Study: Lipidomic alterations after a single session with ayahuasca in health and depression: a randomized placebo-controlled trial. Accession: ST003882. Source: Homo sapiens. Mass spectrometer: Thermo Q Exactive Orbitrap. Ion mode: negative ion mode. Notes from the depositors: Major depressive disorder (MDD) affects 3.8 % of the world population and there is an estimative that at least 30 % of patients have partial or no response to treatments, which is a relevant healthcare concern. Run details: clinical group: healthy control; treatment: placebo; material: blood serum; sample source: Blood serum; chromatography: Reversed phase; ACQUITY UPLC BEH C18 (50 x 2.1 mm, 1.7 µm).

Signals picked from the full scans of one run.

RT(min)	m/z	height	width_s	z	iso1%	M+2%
13.35	254.9611	4.7e5	16	-	-	-
13.35	183.0331	3.0e5	15	-	-	-
13.35	205.9619	2.6e5	11	-	-	-
13.35	560.9884	2.4e5	11	-	-	-
13.35	516.9350	2.2e5	10	-	-	-
13.35	255.9489	2.1e5	10	-	-	-
13.36	373.0105	4.4e5	11	-	-	-
13.36	213.0769	3.3e5	36	-	-	-
13.36	424.9523	2.8e5	13	-	-	-
13.36	449.0981	2.8e5	21	-	-	-
13.36	376.9540	2.4e5	4	-	-	-
13.36	197.0822	2.1e5	12	-	-	-
13.36	452.9403	1.8e5	11	-	-	-
13.37	238.9895	4.6e5	11	-	-	-
13.37	509.0054	3.3e5	9	-	-	-
13.37	416.9736	3.2e5	10	-	-	-
13.37	140.9721	2.6e5	27	-	-	-
13.37	386.9829	2.1e5	4	-	-	-
13.37	361.2235	1.3e5	4	-	-	-
13.39	209.0043	4.4e5	16	-	-	-
13.39	351.0161	3.2e5	9	-	-	-
13.39	385.0020	3.0e5	19	-	-	-
13.39	299.0238	2.0e5	5	-	-	-
13.39	510.9670	1.8e5	8	-	-	-
13.40	541.9732	4.6e5	17	-	-	-
13.40	596.9574	4.6e5	17	-	-	-
13.40	434.9480	4.0e5	18	-	-	-
13.40	178.9430	3.9e5	14	-	-	-
13.40	256.9460	2.2e5	6	-	-	-
13.41	216.9887	4.6e5	12	-	-	-
13.41	428.9154	4.3e5	10	-	-	-
13.41	366.0338	3.5e5	11	-	-	-
13.41	219.9991	3.0e5	31	-	-	-
13.41	590.9396	2.8e5	14	-	-	-
13.41	433.0193	2.7e5	7	-	-	-
13.41	412.9501	2.1e5	9	-	-	-
13.41	658.9512	1.4e5	5	-	-	-
13.42	203.9827	4.3e5	15	-	-	-
13.42	672.9350	4.2e5	10	-	-	-
13.42	221.9993	4.1e5	28	-	-	-
13.42	688.9890	4.0e5	8	-	-	-
13.42	558.9876	3.6e5	14	-	-	-
13.42	650.9509	3.4e5	11	-	-	-
13.42	189.9796	3.1e5	29	-	-	-
13.42	832.9121	2.9e5	6	-	-	-
13.42	206.9804	2.9e5	12	-	-	-
13.42	462.9696	2.9e5	4	-	-	-
13.42	738.9598	2.9e5	9	-	-	-
13.42	785.0081	2.8e5	11	-	-	-
13.42	584.9915	2.4e5	12	-	-	-
13.43	622.0048	4.7e5	12	-	-	-
13.43	682.9719	4.5e5	11	-	-	-
13.43	314.9802	4.5e5	21	-	-	-
13.43	518.9658	4.3e5	11	-	-	-
13.43	204.0265	3.6e5	21	-	-	-
13.43	498.9662	3.1e5	7	-	-	-
13.43	189.0074	2.9e5	16	-	-	-
13.43	157.0356	2.6e5	21	-	-	-
13.43	580.9697	2.5e5	8	-	-	-
13.43	866.5918	2.3e5	7	-	-	-
13.43	375.1663	2.1e5	22	-	-	-
13.43	240.0590	1.9e5	7	-	-	-
13.45	554.9720	4.5e5	8	-	-	-
13.45	754.9371	3.9e5	13	-	-	-
13.45	830.9219	2.9e5	9	-	-	-
13.45	173.9574	2.5e5	12	-	-	-
13.45	510.9184	2.2e5	14	-	-	-
13.46	427.0022	4.3e5	11	-	-	-
13.46	552.9707	3.7e5	7	-	-	-
13.46	610.9953	3.7e5	12	-	-	-
13.46	814.9440	3.5e5	8	-	-	-
13.46	216.9849	3.5e5	10	-	-	-
13.46	542.9918	3.1e5	15	-	-	-
13.46	732.9450	2.9e5	8	-	-	-
13.46	336.9666	2.9e5	19	-	-	-
13.46	508.9370	2.8e5	9	-	-	-
13.46	285.9941	2.8e5	12	-	-	-
13.46	492.9600	2.8e5	6	-	-	-
13.46	748.9212	2.5e5	9	-	-	-
13.46	131.0714	2.2e5	7	-	-	-
13.46	196.9944	1.8e5	9	-	-	-
13.46	382.9817	1.8e5	8	-	-	-
13.46	352.9182	1.7e5	7	-	-	-
13.46	172.1424	1.4e5	7	-	-	-
13.47	224.9928	4.5e5	23	-	-	-
13.47	363.0074	3.1e5	12	-	-	-
13.47	636.9744	2.7e5	10	-	-	-
13.47	367.0290	2.5e5	13	-	-	-
13.47	763.0132	2.5e5	8	-	-	-
13.47	502.9889	2.4e5	6	-	-	-
13.47	196.9516	2.2e5	14	-	-	-
13.47	764.9750	2.1e5	9	-	-	-
13.47	912.9232	2.0e5	6	-	-	-
13.47	351.9511	1.8e5	6	-	-	-
13.48	617.9592	3.7e5	4	-	-	-
13.48	536.9744	3.5e5	11	-	-	-
13.48	618.9775	3.5e5	10	-	-	-
13.48	361.9897	2.7e5	18	-	-	-
13.48	508.2397	2.5e5	4	-	-	-
13.48	704.0081	2.3e5	5	-	-	-
13.48	421.0510	2.0e5	7	-	-	-
13.48	234.9757	1.9e5	24	-	-	-
13.48	534.9852	1.7e5	7	-	-	-
13.49	276.9315	2.9e5	12	-	-	-
13.49	275.1504	2.1e5	11	-	-	-
13.49	412.9379	1.8e5	7	-	-	-
13.49	257.0520	1.8e5	13	-	-	-
13.51	443.0151	4.7e5	11	-	-	-
13.51	472.9695	4.1e5	16	-	-	-
13.51	492.2460	2.5e5	4	-	-	-
13.51	467.2056	2.0e5	14	-	-	-
13.51	630.9590	1.9e5	6	-	-	-
13.52	174.9924	4.3e5	25	-	-	-
13.52	425.0407	3.0e5	12	-	-	-
13.52	502.0282	2.3e5	12	-	-	-
13.52	860.9935	2.1e5	18	-	-	-
13.52	146.0247	1.3e5	6	-	-	-
13.53	387.2026	2.6e5	13	-	-	-
13.53	494.2245	2.6e5	7	-	-	-
13.53	438.1982	2.3e5	5	-	-	-
13.53	379.1528	1.9e5	6	-	-	-
13.53	489.2704	1.9e5	15	-	-	-
13.53	503.0256	1.4e5	9	-	-	-
13.54	345.0346	3.6e5	11	-	-	-
13.54	359.1714	2.7e5	7	-	-	-
13.54	139.0070	2.6e5	10	-	-	-
13.54	362.0156	2.0e5	15	-	-	-
13.54	936.9792	2.0e5	4	-	-	-
13.54	127.9966	1.9e5	4	-	-	-
13.54	429.2491	1.5e5	13	-	-	-
13.54	394.1720	1.5e5	10	-	-	-
13.54	540.2657	1.4e5	4	-	-	-
13.54	100.9336	1.1e5	8	-	-	-
13.56	515.3005	4.4e5	4	-	-	-
13.56	536.2718	4.0e5	4	-	-	-
13.56	264.9462	3.4e5	18	-	-	-
13.56	365.1372	3.3e5	10	-	-	-
13.56	326.1877	3.2e5	8	-	-	-
13.56	217.0202	3.2e5	15	-	-	-
13.56	691.9740	3.0e5	10	-	-	-
13.56	473.2757	3.0e5	17	-	-	-
13.56	594.3129	2.8e5	12	-	-	-
13.56	451.2108	2.6e5	15	-	-	-
13.56	407.1844	2.5e5	3	-	-	-
13.56	683.5939	2.4e5	11	-	-	-
13.56	423.1794	2.4e5	12	-	-	-
13.56	393.1693	2.2e5	13	-	-	-
13.56	785.0080	2.1e5	6	-	-	-
13.56	496.2404	2.0e5	13	-	-	-
13.56	467.2421	2.0e5	5	-	-	-
13.56	333.1557	1.9e5	15	-	-	-
13.56	313.1655	1.8e5	13	-	-	-
13.56	411.1791	1.7e5	12	-	-	-
13.56	455.2421	1.6e5	4	-	-	-
13.56	417.2493	1.4e5	10	-	-	-
13.56	353.1375	1.4e5	12	-	-	-
13.57	409.1636	2.2e5	17	-	-	-
13.57	478.2290	2.2e5	10	-	-	-
13.57	433.2443	1.9e5	11	-	-	-
13.57	445.2084	1.7e5	10	-	-	-
13.57	361.1872	1.6e5	12	-	-	-
13.57	367.1527	1.6e5	8	-	-	-
13.57	313.1295	1.6e5	9	-	-	-
13.57	543.2837	1.4e5	5	-	-	-
13.57	359.2077	1.2e5	13	-	-	-
13.57	466.2295	1.0e5	7	-	-	-
13.58	125.8999	2.7e5	5	-	-	-
13.58	375.2026	2.2e5	14	-	-	-
13.58	531.3174	2.0e5	13	-	-	-
13.58	450.1985	2.0e5	7	-	-	-
13.58	419.2289	1.8e5	13	-	-	-
13.58	168.0303	1.8e5	4	-	-	-
13.58	113.0609	1.6e5	18	-	-	-
13.58	301.1659	1.5e5	15	-	-	-
13.58	492.2085	1.5e5	5	-	-	-
13.58	383.0141	1.4e5	10	-	-	-
13.59	457.2812	1.8e5	4	-	-	-
13.59	303.1447	1.8e5	8	-	-	-
13.59	128.0353	1.6e5	4	-	-	-
13.59	473.2387	1.4e5	9	-	-	-
13.59	327.1450	1.3e5	4	-	-	-
13.61	117.0558	2.0e5	16	-	-	-
13.61	389.2183	1.7e5	12	-	-	-
13.61	371.1711	1.4e5	6	-	-	-
13.61	461.2397	1.4e5	8	-	-	-
13.62	475.2548	1.8e5	10	-	-	-
13.62	341.1967	1.7e5	11	-	-	-
13.62	257.1033	1.6e5	4	-	-	-
13.62	525.2472	1.6e5	12	-	-	-
13.62	273.0981	1.2e5	6	-	-	-
13.62	482.2243	1.2e5	5	-	-	-
13.63	433.2079	2.3e5	16	-	-	-
13.63	204.9937	1.7e5	10	-	-	-
13.63	217.0756	1.6e5	7	-	-	-
13.63	538.2502	1.6e5	6	-	-	-
13.63	413.2185	1.1e5	4	-	-	-
13.63	397.1636	1.0e5	4	-	-	-
13.64	520.2772	2.2e5	12	-	-	-
13.64	216.9788	1.9e5	7	-	-	-
13.64	517.3011	1.6e5	7	-	-	-
13.65	141.0112	3.1e5	18	-	-	-
13.65	610.3083	1.3e5	9	-	-	-
13.67	216.9166	3.4e5	13	-	-	-
13.67	525.0199	1.2e5	7	-	-	-
13.67	333.1922	1.1e5	7	-	-	-
13.67	974.5655	1.0e5	11	-	-	-
13.68	141.0626	1.4e5	14	-	-	-
13.68	580.2977	1.4e5	5	-	-	-
13.68	327.1454	1.0e5	8	-	-	-
13.69	136.8631	4.5e5	14	-	-	-
13.69	457.2443	1.1e5	7	-	-	-
13.69	519.2801	1.0e5	12	-	-	-
13.69	188.0104	1.0e5	10	-	-	-
13.69	209.0042	9.8e4	8	-	-	-
13.69	301.2019	7.9e4	5	-	-	-
13.70	141.0214	3.8e5	7	-	-	-
13.70	127.8973	1.7e5	12	-	-	-
13.70	141.0245	1.4e5	7	-	-	-
13.70	438.9685	1.1e5	4	-	-	-
13.70	167.0714	9.5e4	8	-	-	-
13.72	140.9732	1.7e5	7	-	-	-
13.72	627.0191	1.5e5	4	-	-	-
13.72	636.9752	1.5e5	3	-	-	-
13.72	113.0245	9.4e4	15	-	-	-
13.73	174.0020	2.4e5	5	-	-	-
13.73	171.0275	1.8e5	7	-	-	-
13.73	303.2331	1.6e5	14	-	-	-
13.73	329.0166	7.4e4	6	-	-	-
13.74	125.9002	3.1e5	13	-	-	-
13.74	247.0138	2.3e5	10	-	-	-
13.74	127.9965	9.7e4	8	-	-	-
13.74	103.0401	7.4e4	10	-	-	-
13.75	358.9346	4.1e5	6	-	-	-
13.75	217.0855	1.7e5	5	-	-	-
13.75	418.9430	8.2e4	4	-	-	-
13.77	352.9174	3.9e5	5	-	-	-
13.77	434.9201	3.0e5	6	-	-	-
13.77	282.9482	2.7e5	4	-	-	-
13.77	260.9540	1.2e5	4	-	-	-
13.77	292.9055	8.2e4	3	-	-	-
13.78	117.0194	2.8e5	5	-	-	-
13.78	440.9376	1.5e5	4	-	-	-
13.78	516.9232	1.5e5	6	-	-	-
13.78	243.1967	7.8e4	8	-	-	-
13.79	178.9507	1.9e5	4	-	-	-
13.79	221.8004	1.6e5	11	-	-	-
13.79	431.0299	9.0e4	4	-	-	-
13.79	311.2230	8.4e4	9	-	-	-
13.80	178.9632	3.5e5	7	-	-	-
13.80	336.8596	1.1e5	4	-	-	-
13.80	269.1762	8.5e4	13	-	-	-
13.81	147.9630	1.3e5	13	-	-	-
13.81	260.8733	9.2e4	6	-	-	-
13.84	148.9701	1.9e5	15	-	-	-
13.85	116.9286	7.6e4	7	-	-	-
13.88	125.8999	1.8e5	7	-	-	-
13.89	202.0295	1.0e5	4	-	-	-
13.90	803.5630	8.4e4	9	-	-	-
